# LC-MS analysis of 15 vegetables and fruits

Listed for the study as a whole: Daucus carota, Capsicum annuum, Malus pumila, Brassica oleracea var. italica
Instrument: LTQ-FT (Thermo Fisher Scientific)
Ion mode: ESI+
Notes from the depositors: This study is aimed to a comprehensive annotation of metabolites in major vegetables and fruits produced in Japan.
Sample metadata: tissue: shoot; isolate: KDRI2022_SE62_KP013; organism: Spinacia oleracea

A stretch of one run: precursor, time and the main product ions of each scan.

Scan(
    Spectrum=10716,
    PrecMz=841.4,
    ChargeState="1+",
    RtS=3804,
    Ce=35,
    peak_mz=np.array([418.5, 416.9, 503.6, 806.2, 823.2, 585.6, 494.3, 798.7, 711.2, 367.5, 375.4, 417.7, 680.1, 756.4, 739.4, 801.9, 807.4, 659.6, 826.2, 451.5, 536.4, 810.4, 666.4, 358.2, 823.9, 612.5, 755.6, 321.1]),
    int=np.array([999, 573, 449, 424, 387, 365, 288, 287, 280, 268, 252, 249, 235, 221, 213, 205, 197, 190, 175, 175, 173, 157, 157, 149, 149, 145, 142, 134])
)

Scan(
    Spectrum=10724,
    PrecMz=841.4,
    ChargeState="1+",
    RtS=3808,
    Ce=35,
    peak_mz=np.array([678.7, 822.6, 797.1, 665.2, 713.9, 672.9, 824.9, 625.1, 804.7, 791.7, 369.1, 499.4, 495.3, 444.2, 636.5, 792.3, 599.6, 781.0, 556.1, 289.1, 575.2, 480.5, 823.5, 627.5, 742.4, 485.5, 494.1, 345.0]),
    int=np.array([999, 594, 496, 445, 430, 380, 324, 314, 314, 302, 273, 266, 266, 263, 215, 209, 201, 193, 172, 172, 172, 166, 162, 150, 143, 143, 136, 136])
)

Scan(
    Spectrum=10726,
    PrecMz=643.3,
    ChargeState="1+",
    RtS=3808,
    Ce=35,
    peak_mz=np.array([611.2, 625.3, 490.2, 520.3]),
    int=np.array([999, 123, 43, 42])
)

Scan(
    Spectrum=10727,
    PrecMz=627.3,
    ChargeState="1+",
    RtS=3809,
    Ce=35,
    peak_mz=np.array([595.2, 504.2, 347.1]),
    int=np.array([999, 124, 45])
)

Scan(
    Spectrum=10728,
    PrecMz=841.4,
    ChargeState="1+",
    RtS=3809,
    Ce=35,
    peak_mz=np.array([417.3, 418.4, 666.1, 744.5, 721.2, 696.4, 798.4, 806.2, 652.1, 322.4, 810.5, 789.3, 486.1, 449.1, 640.8, 796.1, 662.8, 455.1, 729.0, 804.0, 259.3, 778.1, 622.8, 440.4, 825.5, 363.4, 496.3, 508.4]),
    int=np.array([999, 847, 702, 644, 600, 427, 390, 325, 263, 257, 250, 224, 194, 168, 154, 153, 147, 127, 127, 121, 115, 108, 89, 89, 89, 83, 82, 76])
)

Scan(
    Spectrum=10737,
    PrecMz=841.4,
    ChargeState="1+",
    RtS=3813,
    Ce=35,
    peak_mz=np.array([823.4, 417.2, 709.7, 813.7, 665.2, 817.7, 777.7, 662.0, 805.4, 676.1, 683.4, 768.3, 404.8, 679.5, 506.2, 481.2, 502.9, 611.3, 824.5, 623.9, 769.4, 678.5, 795.1, 489.4, 442.4, 702.1, 655.5]),
    int=np.array([999, 357, 243, 225, 190, 172, 158, 153, 140, 122, 112, 109, 100, 96, 87, 84, 83, 76, 72, 68, 57, 54, 52, 49, 46, 45, 41])
)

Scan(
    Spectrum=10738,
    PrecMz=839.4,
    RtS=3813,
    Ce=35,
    peak_mz=np.array([820.7, 793.2, 663.1, 567.7, 777.1, 708.2, 807.2, 756.1, 768.2, 410.4, 699.7, 744.2, 513.9, 803.0, 401.2, 578.4, 674.0, 370.4, 672.4, 657.0, 724.6, 822.9, 821.6, 749.0, 288.9, 285.9, 308.4, 658.3]),
    int=np.array([999, 906, 804, 522, 513, 510, 441, 368, 355, 344, 340, 317, 300, 282, 276, 264, 263, 229, 214, 193, 193, 177, 167, 140, 130, 122, 122, 78])
)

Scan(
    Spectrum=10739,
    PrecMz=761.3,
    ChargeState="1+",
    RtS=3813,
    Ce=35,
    peak_mz=np.array([729.2, 608.2, 638.2, 697.1, 475.0, 371.3, 443.2]),
    int=np.array([999, 308, 247, 88, 73, 61, 47])
)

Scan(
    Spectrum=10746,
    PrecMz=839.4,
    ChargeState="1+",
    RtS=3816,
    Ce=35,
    peak_mz=np.array([722.6, 820.4, 821.2, 605.3, 806.2, 777.4, 818.8, 719.4, 803.4, 383.0, 763.2, 830.0, 626.4, 776.1, 454.4, 792.2, 441.4, 806.9, 658.5, 579.7, 751.1, 578.4, 393.3, 654.0, 716.4]),
    int=np.array([999, 894, 834, 736, 605, 604, 541, 540, 538, 532, 436, 425, 386, 357, 355, 345, 329, 260, 259, 232, 204, 177, 163, 154, 140])
)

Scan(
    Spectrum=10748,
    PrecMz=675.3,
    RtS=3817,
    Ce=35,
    peak_mz=np.array([639.2, 657.2, 643.1, 520.2]),
    int=np.array([999, 637, 112, 52])
)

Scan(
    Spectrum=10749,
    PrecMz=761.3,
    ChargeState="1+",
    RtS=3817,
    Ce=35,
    peak_mz=np.array([729.2, 638.1, 608.2, 475.1, 697.2, 371.1, 443.1]),
    int=np.array([999, 286, 255, 103, 82, 57, 54])
)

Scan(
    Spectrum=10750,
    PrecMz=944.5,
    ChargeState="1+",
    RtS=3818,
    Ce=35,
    peak_mz=np.array([926.1, 736.5, 782.1, 606.4, 439.3, 411.1, 619.5, 643.2, 885.5, 926.7, 847.3, 452.1, 890.5, 307.9, 469.5]),
    int=np.array([999, 991, 698, 680, 587, 347, 304, 289, 249, 235, 207, 206, 193, 155, 151])
)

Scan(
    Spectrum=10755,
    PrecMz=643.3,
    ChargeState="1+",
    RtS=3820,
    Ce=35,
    peak_mz=np.array([612.2, 611.6, 626.2, 491.2]),
    int=np.array([999, 319, 85, 47])
)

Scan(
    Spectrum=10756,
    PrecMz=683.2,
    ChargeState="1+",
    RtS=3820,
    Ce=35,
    peak_mz=np.array([331.1, 315.1, 353.1, 260.1, 298.0, 650.2]),
    int=np.array([999, 53, 47, 46, 45, 44])
)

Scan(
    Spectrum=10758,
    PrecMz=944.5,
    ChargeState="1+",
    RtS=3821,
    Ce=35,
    peak_mz=np.array([926.5, 925.6, 776.3, 918.8, 439.4, 815.2, 625.9, 813.4, 848.5, 914.2, 885.3, 619.5, 282.8, 913.4, 743.4, 641.3]),
    int=np.array([999, 638, 588, 550, 473, 434, 324, 232, 230, 221, 221, 220, 211, 200, 157, 115])
)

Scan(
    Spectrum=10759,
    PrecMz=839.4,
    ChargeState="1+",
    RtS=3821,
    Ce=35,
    peak_mz=np.array([788.3, 821.1, 525.1, 794.8, 697.3, 784.5, 689.1, 658.3, 794.2, 579.4, 609.2, 523.1, 617.9, 496.3, 743.9, 737.3, 684.1, 685.0, 619.5, 775.4, 595.3, 473.6, 789.4, 459.5, 771.3]),
    int=np.array([999, 923, 696, 682, 500, 488, 478, 475, 445, 398, 389, 286, 225, 225, 222, 203, 184, 146, 139, 129, 119, 91, 91, 90, 72])
)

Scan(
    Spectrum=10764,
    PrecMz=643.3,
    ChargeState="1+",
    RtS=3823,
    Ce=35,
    peak_mz=np.array([612.3, 611.4, 491.2, 626.2]),
    int=np.array([999, 181, 43, 40])
)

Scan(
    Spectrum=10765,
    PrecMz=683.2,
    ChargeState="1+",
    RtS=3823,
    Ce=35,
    peak_mz=np.array([331.1, 298.1, 315.0, 650.2, 316.1, 260.0, 353.0]),
    int=np.array([999, 73, 70, 57, 50, 48, 45])
)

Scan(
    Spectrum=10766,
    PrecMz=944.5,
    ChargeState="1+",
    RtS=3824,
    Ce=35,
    peak_mz=np.array([765.5, 790.5, 890.3, 393.0, 926.8, 731.3, 641.4, 868.3, 770.5, 764.3, 870.8, 562.3, 783.2, 887.1, 542.3, 467.4, 698.0, 760.2, 369.4, 568.9, 908.3, 927.6, 637.3]),
    int=np.array([999, 980, 841, 499, 499, 463, 437, 411, 335, 275, 272, 265, 260, 224, 201, 189, 188, 166, 164, 152, 140, 128, 105])
)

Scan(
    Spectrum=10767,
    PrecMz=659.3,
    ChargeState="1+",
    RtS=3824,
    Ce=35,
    peak_mz=np.array([627.1, 641.3, 583.3, 506.2, 615.2, 494.2]),
    int=np.array([999, 107, 107, 97, 91, 49])
)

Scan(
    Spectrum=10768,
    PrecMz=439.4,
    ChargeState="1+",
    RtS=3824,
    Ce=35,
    peak_mz=np.array([192.0, 191.1, 394.4, 204.1, 203.2, 250.2, 422.4, 397.2, 218.1, 249.3, 246.2, 217.2, 135.0, 202.1, 201.2, 245.3, 190.2, 230.1, 161.0, 358.7, 205.1, 399.3, 248.4, 316.4, 384.3, 206.1, 216.1, 261.2]),
    int=np.array([999, 719, 693, 513, 510, 375, 264, 153, 140, 140, 139, 129, 113, 112, 108, 100, 99, 92, 82, 76, 75, 74, 73, 70, 66, 66, 64, 57])
)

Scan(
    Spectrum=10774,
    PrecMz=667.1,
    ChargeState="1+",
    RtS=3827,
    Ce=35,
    peak_mz=np.array([345.1, 323.0, 330.1, 269.0]),
    int=np.array([999, 131, 71, 48])
)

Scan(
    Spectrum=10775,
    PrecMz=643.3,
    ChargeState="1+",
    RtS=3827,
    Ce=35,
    peak_mz=np.array([612.2, 611.4, 491.3]),
    int=np.array([999, 248, 51])
)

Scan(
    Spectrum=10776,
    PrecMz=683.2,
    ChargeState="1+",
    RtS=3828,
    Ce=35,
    peak_mz=np.array([331.0, 650.2, 315.0, 260.1, 298.0, 316.1, 353.0, 651.3]),
    int=np.array([999, 84, 69, 64, 60, 57, 55, 40])
)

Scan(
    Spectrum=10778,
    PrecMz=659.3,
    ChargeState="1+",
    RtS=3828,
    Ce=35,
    peak_mz=np.array([627.1, 583.2, 506.1, 641.1, 615.2, 303.2]),
    int=np.array([999, 139, 115, 103, 92, 54])
)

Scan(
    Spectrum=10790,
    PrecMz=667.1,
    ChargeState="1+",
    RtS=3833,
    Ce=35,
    peak_mz=np.array([345.1, 323.0, 330.0, 269.1]),
    int=np.array([999, 125, 73, 48])
)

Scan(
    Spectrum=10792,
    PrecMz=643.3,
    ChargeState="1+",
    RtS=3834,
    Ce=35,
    peak_mz=np.array([611.2, 490.3]),
    int=np.array([999, 57])
)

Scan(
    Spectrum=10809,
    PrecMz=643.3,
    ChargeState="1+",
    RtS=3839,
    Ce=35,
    peak_mz=np.array([611.2, 625.2, 490.1]),
    int=np.array([999, 64, 57])
)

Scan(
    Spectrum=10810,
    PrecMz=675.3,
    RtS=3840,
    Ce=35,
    peak_mz=np.array([643.1, 657.2, 552.2, 625.1, 611.3, 551.5, 639.2, 520.3, 522.3, 553.2]),
    int=np.array([999, 650, 466, 226, 124, 94, 93, 90, 57, 53])
)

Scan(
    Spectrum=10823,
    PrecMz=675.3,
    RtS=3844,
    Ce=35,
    peak_mz=np.array([643.1, 552.2, 657.2, 625.2, 611.2, 522.2, 551.4, 656.5, 639.4]),
    int=np.array([999, 490, 422, 158, 123, 62, 59, 45, 45])
)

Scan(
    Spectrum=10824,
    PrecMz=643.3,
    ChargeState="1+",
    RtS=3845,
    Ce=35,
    peak_mz=np.array([611.2, 625.3, 490.2]),
    int=np.array([999, 222, 51])
)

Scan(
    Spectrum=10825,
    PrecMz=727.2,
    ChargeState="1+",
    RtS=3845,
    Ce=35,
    peak_mz=np.array([345.1, 383.0, 330.1, 290.1, 365.1]),
    int=np.array([999, 229, 162, 156, 53])
)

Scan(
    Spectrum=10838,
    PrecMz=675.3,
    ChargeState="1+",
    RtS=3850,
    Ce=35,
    peak_mz=np.array([643.1, 552.1, 657.2, 611.3, 625.2, 553.3]),
    int=np.array([999, 412, 274, 105, 93, 44])
)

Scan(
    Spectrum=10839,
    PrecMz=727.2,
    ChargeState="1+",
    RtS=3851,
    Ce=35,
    peak_mz=np.array([345.1, 383.1, 330.0, 290.0, 365.0]),
    int=np.array([999, 270, 169, 159, 47])
)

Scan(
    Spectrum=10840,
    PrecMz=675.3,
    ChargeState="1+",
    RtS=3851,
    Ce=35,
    peak_mz=np.array([644.2, 553.3, 658.4, 643.4, 626.2, 612.2, 651.0, 552.3, 520.2, 460.4, 659.9, 523.4, 645.5]),
    int=np.array([999, 314, 251, 149, 119, 118, 78, 73, 49, 45, 44, 41, 41])
)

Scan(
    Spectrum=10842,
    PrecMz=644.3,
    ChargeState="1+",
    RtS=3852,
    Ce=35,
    peak_mz=np.array([612.2, 626.2, 611.5, 594.2]),
    int=np.array([999, 551, 123, 54])
)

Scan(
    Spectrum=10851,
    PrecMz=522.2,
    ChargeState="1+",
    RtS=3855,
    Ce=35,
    peak_mz=np.array([490.2, 346.1]),
    int=np.array([999, 74])
)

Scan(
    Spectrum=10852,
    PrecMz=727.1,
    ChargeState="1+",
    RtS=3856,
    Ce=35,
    peak_mz=np.array([345.1, 383.1, 290.0, 330.0, 365.0]),
    int=np.array([999, 230, 156, 150, 47])
)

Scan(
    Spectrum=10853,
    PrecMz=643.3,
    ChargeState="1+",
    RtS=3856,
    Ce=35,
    peak_mz=np.array([613.2, 627.2, 595.2, 612.5, 522.1]),
    int=np.array([999, 397, 82, 71, 44])
)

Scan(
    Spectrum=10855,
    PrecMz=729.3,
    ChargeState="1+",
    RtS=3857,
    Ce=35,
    peak_mz=np.array([697.3, 696.7, 653.3]),
    int=np.array([999, 147, 53])
)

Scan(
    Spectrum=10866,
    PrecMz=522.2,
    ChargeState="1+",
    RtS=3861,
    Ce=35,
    peak_mz=np.array([490.1]),
    int=np.array([999])
)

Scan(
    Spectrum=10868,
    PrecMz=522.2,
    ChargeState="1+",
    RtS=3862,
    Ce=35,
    peak_mz=np.array([491.2, 490.4, 347.1]),
    int=np.array([999, 125, 114])
)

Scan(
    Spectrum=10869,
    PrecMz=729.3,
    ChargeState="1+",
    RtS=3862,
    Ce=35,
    peak_mz=np.array([697.2, 653.2, 696.5]),
    int=np.array([999, 65, 60])
)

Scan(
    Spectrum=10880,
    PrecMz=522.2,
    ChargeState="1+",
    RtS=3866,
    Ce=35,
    peak_mz=np.array([490.2]),
    int=np.array([999])
)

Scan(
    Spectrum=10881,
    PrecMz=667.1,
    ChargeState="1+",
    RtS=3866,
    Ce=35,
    peak_mz=np.array([345.1, 323.0, 330.1, 269.1]),
    int=np.array([999, 125, 68, 42])
)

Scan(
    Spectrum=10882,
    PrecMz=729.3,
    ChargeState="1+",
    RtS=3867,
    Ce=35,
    peak_mz=np.array([697.1, 653.3]),
    int=np.array([999, 60])
)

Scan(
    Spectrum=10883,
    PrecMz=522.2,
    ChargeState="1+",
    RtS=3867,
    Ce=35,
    peak_mz=np.array([491.1, 347.1]),
    int=np.array([999, 93])
)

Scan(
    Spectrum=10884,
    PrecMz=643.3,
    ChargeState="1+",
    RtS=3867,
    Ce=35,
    peak_mz=np.array([611.2, 625.1, 520.2]),
    int=np.array([999, 125, 47])
)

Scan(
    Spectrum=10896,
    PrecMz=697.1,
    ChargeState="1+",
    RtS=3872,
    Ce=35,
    peak_mz=np.array([345.1, 353.0, 330.1, 260.0]),
    int=np.array([999, 172, 126, 85])
)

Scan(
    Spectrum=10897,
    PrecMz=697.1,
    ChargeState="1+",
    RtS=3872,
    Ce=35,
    peak_mz=np.array([345.1, 353.0, 330.0, 346.1, 260.1]),
    int=np.array([999, 170, 111, 100, 85])
)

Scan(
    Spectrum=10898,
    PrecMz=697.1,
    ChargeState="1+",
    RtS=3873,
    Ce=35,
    peak_mz=np.array([345.1, 346.1, 347.0, 354.0, 353.0, 330.0, 260.0, 331.1, 261.1, 355.2, 332.1]),
    int=np.array([999, 978, 478, 173, 165, 121, 113, 111, 84, 82, 62])
)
